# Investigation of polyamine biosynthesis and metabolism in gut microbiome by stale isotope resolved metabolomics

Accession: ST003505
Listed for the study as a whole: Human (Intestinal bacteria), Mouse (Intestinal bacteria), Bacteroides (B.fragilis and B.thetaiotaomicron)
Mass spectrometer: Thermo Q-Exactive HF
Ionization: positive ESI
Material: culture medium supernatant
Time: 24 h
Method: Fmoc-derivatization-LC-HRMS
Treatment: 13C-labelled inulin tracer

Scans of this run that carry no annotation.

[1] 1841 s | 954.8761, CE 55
233.2182 100
705.8111 83
81.0048 75
178.1582 74

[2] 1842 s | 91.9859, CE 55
62.0789 100
65.0294 100
69.2214 92
69.8389 88
50.1032 77

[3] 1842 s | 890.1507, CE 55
772.6270 100
308.7643 75
147.0303 71
155.0710 67
66.9955 58

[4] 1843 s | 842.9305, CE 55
380.3961 100
211.1456 99
115.9745 99
104.0515 81

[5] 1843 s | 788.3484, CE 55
281.3488 100
605.9417 98
763.1987 93
324.8737 90
76.0288 82
63.9937 80

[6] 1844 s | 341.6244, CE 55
266.4538 100
96.9076 94
117.2112 93
195.3083 90
53.0932 89
116.8117 88
107.4092 86
119.9010 85
57.4581 84
71.4953 83
65.2944 83
89.7122 82

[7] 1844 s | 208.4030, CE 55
95.9123 100
195.1523 90
86.0187 81
62.9665 71

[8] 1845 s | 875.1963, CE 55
543.5803 100
795.4910 96
761.7956 85
640.6008 76
108.9871 73

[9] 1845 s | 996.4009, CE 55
117.1559 100
119.1376 92
290.7015 89
377.8802 87
188.0677 86
111.1512 77

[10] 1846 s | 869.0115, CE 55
718.2713 100
266.3915 98
327.7000 95
77.2596 80
183.4358 80
228.3780 79
102.5111 77

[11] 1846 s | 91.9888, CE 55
62.2053 100
50.5798 96
51.4867 86

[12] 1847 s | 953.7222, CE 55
393.1573 100
681.3199 95
834.5351 89
150.9435 87
86.9557 82

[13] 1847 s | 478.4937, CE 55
157.4917 100
212.8697 97
226.3239 97
180.1170 94
97.8453 92
130.3914 90
149.4253 86
139.5270 85
81.3368 78
77.1939 76
50.1640 71

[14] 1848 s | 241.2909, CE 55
157.8066 100
58.0325 92
101.0491 91
80.9313 81

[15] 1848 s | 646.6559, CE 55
643.3563 100
90.0920 84
596.4874 81
375.6969 71

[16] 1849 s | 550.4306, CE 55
483.4473 100
488.3666 94
142.8202 85
54.0365 70

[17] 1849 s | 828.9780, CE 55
441.9211 100
620.1272 98
611.8502 91
62.9461 85
65.0169 82
63.0883 76

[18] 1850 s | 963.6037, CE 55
358.1844 100
824.7189 78
319.0465 77
275.7630 74
354.0395 69
294.7197 68
66.9720 61

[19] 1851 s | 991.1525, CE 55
823.4294 100
179.5383 73
109.3731 72
137.9242 71
132.7130 62
113.1119 62
120.3045 58

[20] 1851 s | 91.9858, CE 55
60.1259 100
60.5909 96
71.2368 90

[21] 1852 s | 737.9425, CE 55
399.8654 100
221.0495 95
151.8340 95
624.2515 93
477.3102 92
439.2844 89
513.4799 88

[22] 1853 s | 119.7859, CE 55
69.5760 100
50.6627 79

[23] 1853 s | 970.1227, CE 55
543.0035 100
939.5842 94
888.5146 93
227.9428 87
459.4029 87

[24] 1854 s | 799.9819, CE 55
212.5093 100
84.8348 80
693.9789 77
86.7638 77
184.3510 74
78.2711 73
68.2601 72
81.5566 72

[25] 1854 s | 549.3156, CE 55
509.4316 100
369.8459 96
444.0612 92
201.9504 82

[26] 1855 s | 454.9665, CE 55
183.4933 100
203.7509 91
154.2845 88
180.0875 82
161.6783 81
162.2135 80
398.5135 79
287.5716 78
315.2139 77
59.4725 74
59.8380 62
58.6870 62

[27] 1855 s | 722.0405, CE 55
547.3473 100
324.3745 94
391.7458 92
630.0250 91
232.0625 87
467.7938 84
441.0886 80
153.0885 72

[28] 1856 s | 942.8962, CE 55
901.8029 100
182.8286 99
415.7032 86
584.9397 86
124.8950 80
613.7894 77

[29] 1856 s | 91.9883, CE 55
56.5391 100
54.5983 99
74.9418 93

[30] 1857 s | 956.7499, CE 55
444.3500 100
327.8770 99
392.7068 94
161.0446 94
79.0213 87

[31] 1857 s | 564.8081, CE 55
528.9852 100
562.0084 99
249.0617 94
492.0347 90
288.8118 73
128.8812 73

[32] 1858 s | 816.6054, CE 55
518.6815 100
91.1592 96
368.4389 91
149.0036 80
67.4356 73
81.5354 71

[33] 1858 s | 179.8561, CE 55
167.3221 100
150.3726 90
117.7816 83
54.4179 74
70.8021 72

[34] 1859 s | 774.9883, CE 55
305.7253 100
244.9066 99
386.9044 94
434.1859 94
199.0630 86
248.0231 85

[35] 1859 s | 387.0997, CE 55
129.0625 100
95.2290 99
57.8593 97
63.2807 94
137.5596 92
330.4951 88
60.9561 85
64.5634 81
62.3582 79
60.3916 78

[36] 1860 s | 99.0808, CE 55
86.2054 100
73.4027 76
57.6427 70

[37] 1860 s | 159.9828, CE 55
137.9224 100
59.0053 89
77.0897 80
53.9544 73
53.9699 71

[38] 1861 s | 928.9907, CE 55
918.8124 100
882.5332 88
430.7942 84
326.5963 77
156.3090 76
230.6553 75
246.6325 72

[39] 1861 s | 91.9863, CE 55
62.3814 100

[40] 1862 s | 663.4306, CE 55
649.5165 100
279.0979 88
256.2991 79
218.9177 74
63.9396 74

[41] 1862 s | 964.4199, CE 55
147.0437 100
197.8443 97
172.5607 94
82.2524 91
283.3551 87
141.5079 87
105.3427 84
75.5342 77

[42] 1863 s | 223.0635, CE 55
98.9445 100
57.2381 75
71.8042 74
81.1444 73
55.0117 72
62.0011 72

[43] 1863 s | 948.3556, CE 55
368.2528 100
258.8483 93
578.4172 89
119.0098 81
118.0891 76
87.9940 76

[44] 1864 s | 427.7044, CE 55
50.3528 100
218.5881 92
164.5128 83

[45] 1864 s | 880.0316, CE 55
140.5872 100
549.4392 99
428.3095 96
65.1836 92

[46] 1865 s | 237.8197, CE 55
210.5735 100
81.6401 97
106.6103 91
53.4654 89
58.8012 88
80.2432 86
180.9862 85
85.3327 81

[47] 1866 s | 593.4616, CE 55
114.7403 100
65.0829 98
252.6404 95
76.8368 79

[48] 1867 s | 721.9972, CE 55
353.9435 100
84.5104 99
126.1058 98
206.2817 98
57.8203 86
68.4543 86
55.2887 84
59.0765 81
58.2675 80
60.5359 79
56.4097 77

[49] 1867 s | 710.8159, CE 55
282.0566 100
651.9269 97
320.6983 95
219.8738 93
451.8713 93
178.1241 92

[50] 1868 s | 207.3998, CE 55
134.4960 100
205.7989 83
162.8194 69
83.9590 68
58.6150 67
50.7212 66

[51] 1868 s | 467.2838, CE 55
228.7345 100
114.0408 90
417.7032 87
79.0026 80
89.8857 78

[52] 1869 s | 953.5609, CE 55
588.6048 100
127.2590 91
183.8108 87
123.3495 86
120.3968 80
203.0922 79
76.7965 73
71.8136 66
73.8531 64

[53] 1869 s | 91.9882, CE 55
78.2144 100
64.4209 95
83.7107 87
55.9473 83

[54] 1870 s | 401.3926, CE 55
184.1542 100
129.1234 97
96.0864 97
73.9110 90

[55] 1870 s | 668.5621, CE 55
615.0524 100
407.6531 97
266.0027 95
319.1152 89
53.9966 82

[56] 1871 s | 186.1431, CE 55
181.1856 100
73.0594 96
71.0267 89
87.0311 86

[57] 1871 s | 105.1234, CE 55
93.3224 100
64.2561 67

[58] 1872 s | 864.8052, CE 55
241.7373 100
781.3801 97
87.8277 91
309.5287 83
73.0330 79
110.4346 77
63.7668 74
124.7944 74
66.3463 72

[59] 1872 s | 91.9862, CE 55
80.5545 100
89.8680 85
61.3408 71
62.3764 70
56.7858 68

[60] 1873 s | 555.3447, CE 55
329.1300 100
103.8561 84
397.2414 82
108.0032 79
128.0158 73
66.9341 68

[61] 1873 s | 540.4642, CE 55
181.9739 100
217.5328 91
444.4447 90
87.3005 89
80.1721 88
73.6254 84
66.4615 81
83.0486 77

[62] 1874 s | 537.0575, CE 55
363.7155 100
455.0905 99
251.9999 93
97.0874 87
227.0739 86
287.2046 84
197.7642 80
59.0129 77
52.0701 76
57.9043 70

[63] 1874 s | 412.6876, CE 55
134.5688 100
249.6464 94
170.8936 92
93.6560 84
77.5844 81
59.3606 68

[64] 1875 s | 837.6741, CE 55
384.2550 100
103.6992 94
94.8711 92
131.4950 89
84.8573 87
77.3073 78
63.0680 69

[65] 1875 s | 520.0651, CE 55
178.8177 100
198.6594 97
83.7578 95
126.1072 87
121.6295 84
69.5408 84
56.5793 71

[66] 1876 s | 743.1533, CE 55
475.2490 100
252.0693 88
256.2433 83
161.9634 81

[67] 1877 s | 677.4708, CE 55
179.4694 100
364.5144 99
389.0262 98
102.3510 96
57.4542 88
126.9184 86
96.6067 79
61.4197 73

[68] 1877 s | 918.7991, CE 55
297.1037 100
378.9045 94
531.7084 91
292.0464 77

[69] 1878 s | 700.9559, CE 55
95.2918 100
63.0161 96
93.7844 80
67.7337 79
60.7182 76
56.3984 74
69.3149 73
78.5707 72

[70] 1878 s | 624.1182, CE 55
269.1411 100
572.1476 99
411.2042 98
95.8910 94

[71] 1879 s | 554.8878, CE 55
326.4023 100
158.1362 98
355.3179 89
259.9726 85

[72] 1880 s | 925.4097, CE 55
687.6647 100
474.7321 86
100.0617 78
78.0297 67

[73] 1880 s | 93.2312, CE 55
66.0341 100
79.7774 98
68.3980 82
63.0289 81
52.2810 76

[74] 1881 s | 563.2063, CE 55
273.2394 100
254.6363 96
370.4662 90
142.3709 89
66.6535 86
169.2542 84
90.8446 83
66.5338 80
51.4195 76
55.2714 75
55.3862 71
52.2598 69
